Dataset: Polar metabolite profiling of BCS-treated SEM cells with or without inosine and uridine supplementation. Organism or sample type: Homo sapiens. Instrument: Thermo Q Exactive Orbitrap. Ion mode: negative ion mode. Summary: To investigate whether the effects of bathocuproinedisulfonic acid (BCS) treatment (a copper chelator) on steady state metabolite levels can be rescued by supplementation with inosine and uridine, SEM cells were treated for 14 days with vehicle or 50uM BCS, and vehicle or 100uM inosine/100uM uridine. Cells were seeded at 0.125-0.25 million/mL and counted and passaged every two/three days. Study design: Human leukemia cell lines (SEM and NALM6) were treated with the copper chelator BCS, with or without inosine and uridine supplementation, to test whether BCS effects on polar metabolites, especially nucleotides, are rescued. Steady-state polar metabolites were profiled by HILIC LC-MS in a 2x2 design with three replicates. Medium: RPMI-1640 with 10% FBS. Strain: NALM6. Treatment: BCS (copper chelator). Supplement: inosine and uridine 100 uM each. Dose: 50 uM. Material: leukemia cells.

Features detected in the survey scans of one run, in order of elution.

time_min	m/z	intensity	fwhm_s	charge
7.24	341.975	3.4e5	16	-
7.24	95.980	2.3e5	37	-
7.24	205.160	1.8e5	25	-
7.24	297.883	1.7e5	9	-
7.24	247.027	1.7e5	7	-
7.24	302.052	1.6e5	23	-
7.24	395.044	1.5e5	23	-
7.24	199.992	1.5e5	15	-
7.24	363.074	1.5e5	12	-
7.24	216.052	1.4e5	17	-
7.24	399.095	1.4e5	8	-
7.24	475.053	1.2e5	10	-
7.24	134.048	1.2e5	8	-
7.24	143.036	1.2e5	9	-
7.24	187.098	1.1e5	10	-
7.26	497.024	1.9e5	12	-
7.26	238.979	1.1e5	9	-
7.28	99.009	1.9e6	28	-
7.28	281.051	1.2e6	32	-
7.28	322.047	4.2e5	20	-
7.28	334.057	2.4e5	7	-
7.28	361.057	2.3e5	9	-
7.28	479.085	1.8e5	9	-
7.28	157.038	1.6e5	14	-
7.28	129.040	9.9e4	13	-
7.30	198.986	2.1e5	23	-
7.30	170.011	1.9e5	24	-
7.30	81.046	1.7e5	29	-
7.30	136.864	1.6e5	23	-
7.30	291.008	1.4e5	22	-
7.30	140.037	1.2e5	12	-
7.30	317.016	1.1e5	7	-
7.32	71.014	1.7e6	12	-
7.32	331.029	2.9e5	16	-
7.32	440.085	1.6e5	9	-
7.32	493.063	1.3e5	8	-
7.32	171.140	1.1e5	9	-
7.32	162.014	1.0e5	7	-
7.34	380.064	1.1e6	5	-
7.34	380.052	1.0e6	16	-
7.34	350.041	9.1e5	15	-
7.34	362.054	6.1e5	17	-
7.34	367.988	4.6e5	17	-
7.34	375.998	4.0e5	15	-
7.34	189.022	3.8e5	30	-
7.34	391.069	3.0e5	36	-
7.34	320.062	3.0e5	38	-
7.34	141.021	2.5e5	21	-
7.34	245.971	2.4e5	13	-
7.34	304.067	1.9e5	10	-
7.34	332.031	1.7e5	6	-
7.34	282.054	1.5e5	17	-
7.34	413.020	1.3e5	10	-
7.34	457.190	1.2e5	7	-
7.35	323.043	1.4e6	18	1
7.35	145.063	4.0e5	5	-
7.35	421.043	3.4e5	15	-
7.35	175.016	2.3e5	10	-
7.35	378.037	2.2e5	23	-
7.35	395.083	2.1e5	23	-
7.35	349.022	2.0e5	10	-
7.35	392.132	1.8e5	15	-
7.35	471.205	1.5e5	10	-
7.35	395.008	1.3e5	7	-
7.35	230.980	1.0e5	10	-
7.35	84.009	8.5e4	7	-
7.37	393.048	3.9e5	23	-
7.37	367.033	2.7e5	23	-
7.37	200.998	2.3e5	23	-
7.37	409.079	1.7e5	7	-
7.39	333.027	4.1e5	18	-
7.39	305.032	3.1e5	28	-
7.39	435.059	2.0e5	9	-
7.39	290.088	1.6e5	20	-
7.41	318.096	1.8e6	15	1
7.41	289.037	1.8e6	23	-
7.41	316.036	5.9e5	21	-
7.41	197.023	5.2e5	16	-
7.41	288.041	5.1e5	20	-
7.41	346.046	4.6e5	18	-
7.41	316.117	1.4e5	7	-
7.41	506.980	1.3e5	9	-
7.41	266.999	1.2e5	8	-
7.43	256.096	9.0e5	11	-
7.43	379.032	6.5e5	23	-
7.43	365.042	2.9e5	18	-
7.43	363.093	1.8e5	11	-
7.43	152.037	1.3e5	22	-
7.43	219.046	1.3e5	7	-
7.45	202.974	4.0e5	14	-
7.45	285.025	2.7e5	33	-
7.45	379.007	1.7e5	20	-
7.45	343.029	1.4e5	9	-
7.47	144.968	1.4e6	7	-
7.47	344.031	6.2e5	20	-
7.47	420.128	4.2e5	17	-
7.47	467.085	3.3e5	25	-
7.47	438.093	3.3e5	9	-
7.47	373.078	2.7e5	10	-
7.47	390.048	2.4e5	16	-
7.47	183.014	2.1e5	21	-
7.47	100.012	1.6e5	23	-
7.47	336.327	1.2e5	9	-
7.47	204.970	1.2e5	7	-
7.49	364.041	1.1e6	33	-
7.49	402.117	1.0e6	14	-
7.49	439.148	7.4e5	9	-
7.49	308.099	4.2e5	14	-
7.49	305.015	3.6e5	21	-
7.49	361.022	2.2e5	14	-
7.49	405.067	2.0e5	17	-
7.49	419.065	1.8e5	28	-
7.49	307.032	1.7e5	14	-
7.49	174.963	1.4e5	6	-
7.49	212.998	1.3e5	8	-
7.51	409.043	6.9e5	17	-
7.51	348.046	3.2e5	17	-
7.51	437.074	2.0e5	14	-
7.51	73.793	1.4e5	8	-
7.53	145.064	1.6e6	7	-
7.53	331.555	4.3e5	10	-
7.53	448.122	4.3e5	13	-
7.53	333.066	2.6e5	9	-
7.53	299.021	2.2e5	13	-
7.53	465.069	1.6e5	30	-
7.55	145.008	1.9e6	22	-
7.55	294.069	1.9e6	17	-
7.55	158.995	5.1e5	26	-
7.55	226.991	2.2e5	7	-
7.55	378.073	1.7e5	7	-
7.57	130.063	1.5e6	17	-
7.57	432.127	3.7e5	15	-
7.57	250.029	3.3e5	32	-
7.57	346.031	2.5e5	20	-
7.58	231.063	5.1e5	11	-
7.60	216.994	1.2e6	16	-
7.60	247.046	9.8e5	38	-
7.60	329.032	8.1e5	19	-
7.60	318.052	5.9e5	38	-
7.60	222.992	4.0e5	11	-
7.60	130.982	2.2e5	10	-
7.60	311.051	2.1e5	7	-
7.62	305.051	6.8e5	24	-
7.62	148.023	6.0e5	15	-
7.62	198.983	3.6e5	14	-
7.62	291.072	3.1e5	37	-
7.62	131.025	3.0e5	18	-
7.62	461.074	2.2e5	26	-
7.64	175.017	1.9e6	16	-
7.64	332.076	9.1e5	34	-
7.64	145.004	7.8e5	19	-
7.64	178.976	3.2e5	19	-
7.66	145.025	1.2e6	18	-
7.66	219.051	1.0e6	25	-
7.66	201.041	7.5e5	13	-
7.66	319.031	7.0e5	16	-
7.66	196.987	6.8e5	18	-
7.66	133.016	4.5e5	16	-
7.66	191.037	3.0e5	11	-
7.66	246.026	2.7e5	15	-
7.68	175.014	1.4e6	11	-
7.68	369.084	1.1e6	13	-
7.68	201.052	1.0e6	11	-
7.68	83.014	9.7e5	21	-
7.68	174.014	8.0e5	18	-
7.68	215.056	7.7e5	11	-
7.68	228.010	7.3e5	18	-
7.68	275.041	7.0e5	31	-
7.68	175.010	6.5e5	5	-
7.68	237.062	5.7e5	19	-
7.68	148.035	5.6e5	25	-
7.68	401.057	5.4e5	21	-
7.68	295.067	4.6e5	16	-
7.68	223.046	4.3e5	29	-
7.68	371.047	4.1e5	32	-
7.68	246.020	3.1e5	16	-
7.68	586.992	2.8e5	21	-
7.68	245.007	2.6e5	9	-
7.68	246.057	2.6e5	10	-
7.68	335.027	2.0e5	23	-
7.70	211.002	1.8e6	13	-
7.70	350.062	7.3e5	25	-
7.70	92.928	6.4e5	21	-
7.70	124.989	5.7e5	14	-
7.70	155.036	5.4e5	16	-
7.70	201.018	5.4e5	15	-
7.70	263.041	4.7e5	23	-
7.70	123.063	4.6e5	15	-
7.70	187.026	3.9e5	15	-
7.70	210.035	3.6e5	17	-
7.70	278.002	3.1e5	21	-
7.70	134.896	3.0e5	30	-
7.70	423.059	2.9e5	14	-
7.70	173.046	2.3e5	23	-
7.72	357.068	1.9e6	9	1
7.72	308.067	1.6e6	16	-
7.72	278.998	1.5e6	9	-
7.72	235.046	1.5e6	32	-
7.72	383.064	1.4e6	22	-
7.72	277.056	1.3e6	72	-
